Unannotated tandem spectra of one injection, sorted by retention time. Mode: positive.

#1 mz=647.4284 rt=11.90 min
strong (>30%): 647.4296 608.4202
medium (5-30%): 645.4022 644.3965 629.1232 609.4268 582.4142 215.1636 185.1399 121.9808

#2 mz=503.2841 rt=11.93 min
strong (>30%): 503.2859
medium (5-30%): 501.2929 487.4541 457.3555 375.1902 333.1616 317.2494 255.1421 176.0744 162.0549

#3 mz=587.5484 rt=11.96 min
strong (>30%): 587.5433
medium (5-30%): 585.5254 531.3806 476.3286 474.3081 418.2464 324.1972 298.1310 162.0466 132.9902

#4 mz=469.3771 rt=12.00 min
strong (>30%): 469.3763 467.3782 359.8132 276.1127 242.1125 210.0629 204.0588 177.0725 135.0016
medium (5-30%): 163.0583

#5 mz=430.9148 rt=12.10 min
strong (>30%): 429.2805 226.9511
medium (5-30%): 429.3433 429.2408 387.1775 256.9275 216.1216 176.0738 158.9622 90.9805

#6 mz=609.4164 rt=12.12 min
strong (>30%): 609.4189
medium (5-30%): 533.3962 529.0893 371.1845 335.4149 270.0000 242.2768 176.0692 138.9992 135.0019

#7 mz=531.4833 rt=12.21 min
strong (>30%): 531.4860
medium (5-30%): 502.9824 359.1747 227.0423 219.2092 176.0662 162.0488 158.9644 90.9751 82.9479

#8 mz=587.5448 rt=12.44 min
strong (>30%): 587.5488
medium (5-30%): 460.3422 431.0031 375.0648 334.8709 257.9107 177.1142 176.0643 158.1478 106.9481

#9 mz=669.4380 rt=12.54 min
strong (>30%): 669.4333
medium (5-30%): 489.9128 484.3057 433.9925 309.7370 307.9657 283.2591 270.9765 156.1320 135.0026

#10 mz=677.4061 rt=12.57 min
strong (>30%): 677.4080
medium (5-30%): 675.4648 423.1898 380.9828 362.9339 314.8661 270.9748 158.9565 135.0011 87.0458

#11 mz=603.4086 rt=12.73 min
strong (>30%): 603.4048 538.4046 537.3967
medium (5-30%): 601.5125 535.4351 439.0113 374.3239 185.9721 175.0443 163.1118

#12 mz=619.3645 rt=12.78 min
strong (>30%): 619.3692
medium (5-30%): 617.4222 606.7891 573.3701 573.3378 537.3885 418.4027 231.0020 221.1597 109.1033

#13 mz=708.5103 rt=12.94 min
strong (>30%): 663.4540 608.3995 607.3915 552.3351 551.3313 496.2670 495.2638
medium (5-30%): 664.4562 609.3945 607.5042

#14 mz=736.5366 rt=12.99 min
strong (>30%): 733.9778 733.4746 666.4908 607.3842 553.3470 551.3317 550.4049 495.2559 460.8677 124.9764

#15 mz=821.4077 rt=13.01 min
strong (>30%): 686.4374 685.4334
medium (5-30%): 688.4313 687.4372 685.5087 662.4668 538.4324 185.1371 160.1112 158.1004

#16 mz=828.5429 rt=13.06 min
strong (>30%): 166.0962 165.1126
medium (5-30%): 811.0120 685.4545 663.4546 226.9599 167.0974 164.1026 164.0186 162.0844

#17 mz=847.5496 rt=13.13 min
strong (>30%): 781.5820 780.5715 779.5627
medium (5-30%): 845.4457 782.5790 778.8178 497.3328 347.8062 270.9700 254.1830

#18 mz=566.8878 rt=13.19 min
strong (>30%): 226.9498 158.9660
medium (5-30%): 443.4188 366.1787 341.3174 310.3108 282.2800 230.9864 140.9577 90.9764

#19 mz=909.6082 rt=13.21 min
strong (>30%): 430.9121 247.1663 226.9516 124.0875
medium (5-30%): 498.9046 362.9223 294.9369 248.1700 242.2892 125.0912

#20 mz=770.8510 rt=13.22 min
strong (>30%): 577.5125 362.9237 313.2715 226.9529 195.0035
medium (5-30%): 578.5430 577.5867 498.8998 430.9146 339.2901

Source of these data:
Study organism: Homo sapiens
MS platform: maXis
Preparation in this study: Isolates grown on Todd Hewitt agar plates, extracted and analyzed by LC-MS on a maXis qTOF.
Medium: Todd Hewitt agar
Material: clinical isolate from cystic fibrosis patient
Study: CF Strains Todd Hewitt Agar
Tags: Cystic fibrosis, bacterial isolates
Accession: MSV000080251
